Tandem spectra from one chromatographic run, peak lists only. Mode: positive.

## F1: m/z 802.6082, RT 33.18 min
802.6033  100
768.5847  17
767.5626  15
291.2245  14
573.4095  9
574.3940  9
95.0822  8
341.3280  7
99.0376  6
283.2471  5
97.0973  5
769.5778  4
575.3987  4
289.2339  4

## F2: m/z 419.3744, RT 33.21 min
392.3217  100
277.2188  91
295.2258  77
333.2054  71
417.3327  66
105.0692  64
297.2175  61
339.1753  61
298.2517  60
364.2838  60
255.1987  54
133.0841  53
390.3042  49
264.1813  47

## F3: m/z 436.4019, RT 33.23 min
419.3699  100
420.3726  23
434.3741  10
313.3021  9
133.0844  8

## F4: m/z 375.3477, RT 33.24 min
297.2344  100
276.1708  41
343.2343  30
304.1967  29
272.1412  29
321.2149  26
265.2238  25
260.1333  23
262.1550  23
317.2263  23
330.2230  23
373.2338  23
271.1655  22
333.1474  22

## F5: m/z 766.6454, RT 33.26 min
766.6350  100
255.2289  27
764.5308  22
763.5346  13
256.2306  8
341.3344  4
369.3687  3
291.2158  3
749.6086  2
260.2380  2
357.2212  2
301.2697  2
751.6100  2
753.5648  2

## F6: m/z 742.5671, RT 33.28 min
311.2925  100
742.5628  75
725.5362  25
312.2962  25
727.5426  13
726.5377  9
728.5741  6
310.2702  4

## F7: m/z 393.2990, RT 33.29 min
393.2944  100
151.0859  11
391.3246  9
375.3461  8
149.0253  7
376.3390  5
297.2387  5
281.1925  5
117.0811  4
89.0556  4
337.1810  4
95.0852  3
308.1425  3
378.3382  3

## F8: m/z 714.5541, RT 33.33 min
714.5527  100
679.5070  27
485.3484  25
291.2269  10
680.5212  10
486.3434  8
121.0934  8
359.2120  7
107.0787  6
99.0402  6
697.5283  5
109.0950  5
371.2757  5
97.0599  5

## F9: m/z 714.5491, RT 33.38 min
714.5461  100
485.3463  61
679.5009  56
680.5260  28
486.3404  26
291.2346  14
697.5289  13
99.0364  12
317.2400  10
553.3839  9
468.3455  8
273.1919  8
359.2225  8
371.2599  8

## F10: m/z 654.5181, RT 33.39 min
311.2924  100
312.2946  27
654.5134  23
637.4854  19
639.4965  12
638.4898  6

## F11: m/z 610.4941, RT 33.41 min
311.2922  100
312.2976  24
610.5007  14
595.4750  13
593.4609  12
309.2754  6
594.4722  5
608.5811  5
313.3034  5

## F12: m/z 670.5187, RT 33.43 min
441.3211  100
670.5259  100
389.2414  50
447.2963  48
636.4928  37
315.1818  36
635.4850  33
291.2186  30
283.2632  29
335.2524  24
442.3312  22
505.3353  21
564.3970  19
653.5056  16

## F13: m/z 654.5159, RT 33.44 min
311.2928  100
312.2957  23
639.5001  16
637.4774  15
443.3686  5
638.4963  5
309.2844  5

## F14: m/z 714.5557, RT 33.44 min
714.5458  100
485.3483  36
679.5253  24
291.2292  18
680.5182  15
486.3405  12
99.0432  9
697.5439  8
681.5103  7
109.0981  7
712.5884  7
359.2021  7
711.5892  6
379.2896  6

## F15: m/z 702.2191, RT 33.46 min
371.0985  100
355.0682  55
445.1180  49
429.0882  47
299.0604  43
372.1028  36
446.1195  26
297.0775  22
285.0101  22
430.0836  21
373.0942  19
700.5566  18
356.0690  18
359.0318  15

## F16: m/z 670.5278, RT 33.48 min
441.3152  100
670.5204  62
635.4909  50
315.1770  45
442.3232  38
335.2589  36
336.2578  28
668.5786  27
636.4899  26
99.0397  22
389.2489  17
505.3528  17
509.3467  17
283.2684  16

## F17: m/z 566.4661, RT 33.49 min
311.2920  100
312.2955  23
564.6273  16
549.4396  9
551.4471  6

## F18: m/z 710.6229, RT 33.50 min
710.6178  100
679.5055  22
485.3457  13
697.5231  11
707.4873  9
291.2370  7
323.1847  6
379.2980  6
467.3415  6
337.2343  6
415.2998  6
708.1042  6
273.9528  5
451.1116  5

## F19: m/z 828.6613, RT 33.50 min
283.2612  100
828.6595  41
284.2639  34
291.2484  10
651.1226  10
438.3079  9
756.7858  9
471.0916  8
505.3514  8
755.0737  8
422.0688  8
453.3487  8
375.3024  7
723.4865  7

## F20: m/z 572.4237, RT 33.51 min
572.4186  100
570.5056  14
371.2304  14
553.4487  10
569.5630  6
307.2649  5
269.2444  5
392.2869  4
266.2467  4
564.3779  4
292.2090  4
195.7724  4
316.2863  4
102.1364  3

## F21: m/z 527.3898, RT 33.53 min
525.5085  100
524.5013  99
455.2523  82
525.3904  80
119.0830  54
327.2056  40
456.2491  33
267.0879  30
415.2108  30
507.4128  28
283.1745  24
268.0957  20
385.3347  20
440.3181  20

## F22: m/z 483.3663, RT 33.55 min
483.3639  100
481.4106  4
480.4599  2
283.1746  2
272.1498  1
464.3919  1
465.3905  1
390.3081  1
256.1927  1
284.2028  1
429.3663  1
397.3861  1
316.3006  1
438.3970  1

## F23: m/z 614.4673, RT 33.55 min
595.4849  100
612.5329  88
415.2489  77
313.2943  51
596.4657  40
371.2194  28
311.2814  26
595.6919  25
577.4810  23
357.3473  22
597.4500  19
130.1511  19
301.1904  18
377.2234  18

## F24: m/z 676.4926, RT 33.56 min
255.2282  100
589.3829  83
323.2101  77
590.3585  69
341.3340  60
550.3641  60
369.3661  58
266.1715  52
661.5367  52
674.6252  48
674.8328  45
338.3411  44
470.3564  42
132.0966  38

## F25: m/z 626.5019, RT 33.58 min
397.2933  100
291.2313  72
624.6281  56
121.0626  50
107.0784  43
101.0513  35
283.2605  35
623.6379  32
272.1572  29
379.2961  25
398.2853  25
109.0964  24
99.0410  23
317.2628  20

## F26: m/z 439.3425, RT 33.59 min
439.3397  100
437.3925  8
436.3978  4
387.3212  3
290.1775  3
132.0570  3
306.2231  3
310.2796  2
324.2621  2
393.3163  2
121.1035  2
419.3549  2
422.3590  2
133.1011  2

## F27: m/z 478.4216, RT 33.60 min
311.2937  100
476.4148  18
312.2968  12
313.2907  6

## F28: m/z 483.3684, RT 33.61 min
283.1705  100
481.4561  86
481.3744  82
480.4593  71
124.0275  64
270.2222  44
102.1219  41
133.0978  35
111.1213  34
107.0761  33
311.2816  33
452.3440  33
312.2731  32
465.3823  32

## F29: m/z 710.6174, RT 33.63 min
375.3154  100
103.0811  82
708.5434  69
301.2747  62
707.4744  51
467.3299  44
679.5045  42
427.4013  41
412.3484  38
598.4472  35
335.2481  34
485.3379  34
140.1615  26
540.4008  26

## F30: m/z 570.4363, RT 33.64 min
371.2309  100
568.5082  84
553.4229  69
551.4241  28
327.1948  26
91.0499  22
285.2713  18
513.2487  17
313.3464  17
330.2857  17
295.1526  16
349.3517  15
523.3954  15
552.5262  15

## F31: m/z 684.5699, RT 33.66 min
429.0890  100
667.5292  51
301.2688  47
430.0903  45
302.2733  27
668.5496  24
432.0838  18
344.0055  18
285.0021  17
299.0616  17
356.0733  17
431.0823  17
359.3346  14
355.0731  14

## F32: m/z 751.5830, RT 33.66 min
749.5432  100
311.3349  77
341.3354  47
369.3719  36
283.2953  29
735.6332  24
117.0905  20
736.6384  20
309.2217  19
342.3419  18
262.1902  17
349.2531  17
427.4190  17
269.7079  15

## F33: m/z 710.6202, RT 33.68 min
301.2784  100
302.2746  94
708.5595  76
708.4660  74
103.0738  72
375.3046  67
485.3530  61
341.3396  57
331.2715  56
311.3392  52
298.2489  50
319.2884  49
339.1986  48
463.3506  48

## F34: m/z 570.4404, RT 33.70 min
568.5571  100
371.2225  70
553.4284  64
532.5015  27
441.1203  26
567.4647  26
327.1954  25
554.4355  21
312.2948  18
567.5678  18
384.0861  18
309.1828  17
526.4127  17
427.4055  16

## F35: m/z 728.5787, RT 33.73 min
728.5823  100
711.5631  25
725.6423  14
726.6243  13
712.5677  13
291.2350  9
369.3671  9
289.2549  7
329.3026  7
451.3354  7
437.3278  7
585.4220  6
294.7266  5
326.7375  5

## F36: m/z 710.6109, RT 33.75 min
710.6122  100
103.0711  12
708.4756  4
283.2453  3
708.6277  3
375.2954  3
301.2731  2
707.4532  2
109.0987  2
111.1064  2
339.7238  2
598.9887  2
117.0832  2
104.0731  2

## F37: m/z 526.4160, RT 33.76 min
524.5129  100
523.5947  94
327.1942  28
130.1664  20
508.4271  19
509.3832  16
391.3302  15
507.4338  14
329.2964  11
408.2238  10
115.0598  10
133.0826  10
412.2376  9
91.0500  9

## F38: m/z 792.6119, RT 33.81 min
130.1570  100
369.3692  37
312.2697  17
341.3406  14
543.4972  13
368.3416  13
131.1624  12
367.2798  11
311.3289  11
349.2770  11
429.2878  10
489.3380  10
428.4157  10
397.3471  9

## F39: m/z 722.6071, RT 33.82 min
722.6038  100
685.4146  18
663.4560  14
341.3415  11
255.2188  10
720.5076  10
369.3720  10
383.1321  8
705.4586  7
440.2065  7
664.4655  7
283.2935  7
689.5984  7
495.2601  6

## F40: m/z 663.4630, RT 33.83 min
607.3920  100
383.1393  88
439.2000  68
283.2654  58
661.4675  53
327.0834  52
608.3918  50
495.2581  35
311.2882  31
551.3214  31
284.2666  28
465.3502  22
407.3036  21
328.0715  16

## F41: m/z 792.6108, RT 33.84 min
130.1571  100
369.3730  13
131.1610  10
311.3273  7
341.3161  5
312.3227  4

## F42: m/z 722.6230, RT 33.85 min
439.1956  100
663.4454  98
685.4341  86
255.2307  52
664.4637  42
495.2532  42
369.3724  31
383.1245  24
686.4213  21
301.2760  21
665.4609  20
496.2646  19
607.3872  18
341.3391  16

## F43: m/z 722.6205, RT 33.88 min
255.2317  100
663.4498  88
685.4432  74
664.4510  47
256.2299  39
439.1953  37
383.1514  26
341.3435  24
495.2521  23
607.3992  20
283.2798  17
496.2564  15
327.0769  14
665.4530  14

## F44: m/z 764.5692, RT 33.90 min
102.1253  100
101.0681  35
369.3726  14
103.1284  8
311.3204  7
764.5694  6
370.3589  4

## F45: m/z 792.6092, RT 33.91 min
130.1593  100
131.1602  11
792.6126  9
311.3253  6
369.3611  6
312.7612  5

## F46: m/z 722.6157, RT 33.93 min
722.6108  100
255.2309  27
663.4507  25
685.4320  23
439.2024  15
664.4567  11
495.2568  10
256.2347  5
383.1433  5
665.4567  4
496.2673  4
607.3801  3
608.3777  3
705.5747  3

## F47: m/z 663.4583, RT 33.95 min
663.4497  100
607.3908  85
383.1411  68
608.3919  49
327.0744  43
439.2026  41
495.2690  30
551.3274  25
440.1928  19
661.4937  15
384.1484  14
283.2542  10
609.4019  9
552.3362  7

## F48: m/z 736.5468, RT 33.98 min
734.5445  100
733.5555  77
663.4468  73
439.2064  38
664.4407  36
369.3774  34
495.2603  32
283.2951  25
255.2290  24
311.3277  24
341.3456  19
383.1255  18
284.7437  17
440.2090  17

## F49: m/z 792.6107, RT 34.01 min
130.1572  100
131.1606  13
792.6035  10
369.3712  7
311.3304  6

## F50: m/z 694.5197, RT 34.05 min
311.2950  100
115.0736  63
692.5112  58
270.7036  54
440.3153  48
447.2858  48
291.2173  44
133.0876  41
656.4976  39
480.3700  38
691.4866  38
349.2534  37
315.2953  36
407.2971  36

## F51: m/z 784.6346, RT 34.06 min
784.6237  100
283.2647  92
284.2614  34
309.2750  12
124.0473  6
769.6020  6
297.2450  6
191.1803  5
403.3242  5
308.2604  5
369.3998  5
321.7323  5
624.4902  5
311.3267  5

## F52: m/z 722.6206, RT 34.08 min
722.6107  100
255.2315  27
663.4482  23
685.4299  19
439.1974  11
664.4509  11
495.2686  10
383.1428  6
496.2571  5
665.4588  4
256.2301  4
440.2070  4
387.3030  3
551.3233  3

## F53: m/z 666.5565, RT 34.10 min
145.1245  100
663.4485  94
289.2346  85
664.4574  75
383.1382  56
439.1980  49
608.4010  45
361.2989  41
384.1412  41
433.3535  39
328.0851  33
552.3275  31
650.5193  30
607.3798  29

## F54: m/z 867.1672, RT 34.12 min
255.2615  100
341.3403  92
852.7191  82
327.2644  77
339.2828  66
854.6594  66
407.3439  56
429.2926  56
564.3864  53
631.5079  52
311.3298  47
368.2625  47
341.1756  44
284.2951  42

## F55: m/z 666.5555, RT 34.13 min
145.1212  100
289.2383  87
649.5182  37
664.4401  21
361.2926  17
666.5630  15
290.2405  14
383.1437  14
433.3510  13
663.4450  12
505.4096  11
608.3989  10
440.2155  9
650.5098  9

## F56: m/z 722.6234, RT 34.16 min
255.2296  100
685.4274  98
663.4438  83
256.2294  33
664.4579  32
439.2023  26
607.3914  22
495.2621  19
496.2668  18
280.1683  17
369.3645  15
383.1426  15
284.2812  12
719.4897  12

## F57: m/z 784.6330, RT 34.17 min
283.2600  100
784.6270  79
284.2634  20
341.3396  6
771.5687  6
358.2761  5
292.2300  5
369.3878  4

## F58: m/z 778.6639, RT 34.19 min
341.3372  100
130.1537  65
283.2918  46
298.2438  45
131.1589  44
663.4419  41
255.2254  36
284.2996  30
305.2386  29
369.3824  25
269.2185  25
399.3796  24
342.3667  22
516.4681  20

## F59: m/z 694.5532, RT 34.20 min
311.2954  100
692.6035  76
115.0682  59
679.4780  55
389.2443  50
291.2187  46
445.2713  45
255.2607  43
117.0930  41
447.2919  38
262.1870  37
465.3091  32
309.2529  31
329.2572  24

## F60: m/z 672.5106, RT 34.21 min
338.3394  100
672.5109  69
339.3486  9
321.3116  6
109.0997  4

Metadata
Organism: Streptomyces
Acquired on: GCT
Material: bacterial culture isolated from marine sponge
Setting: marine sponge-associated
Dataset: Streptomyces from around Sabang island
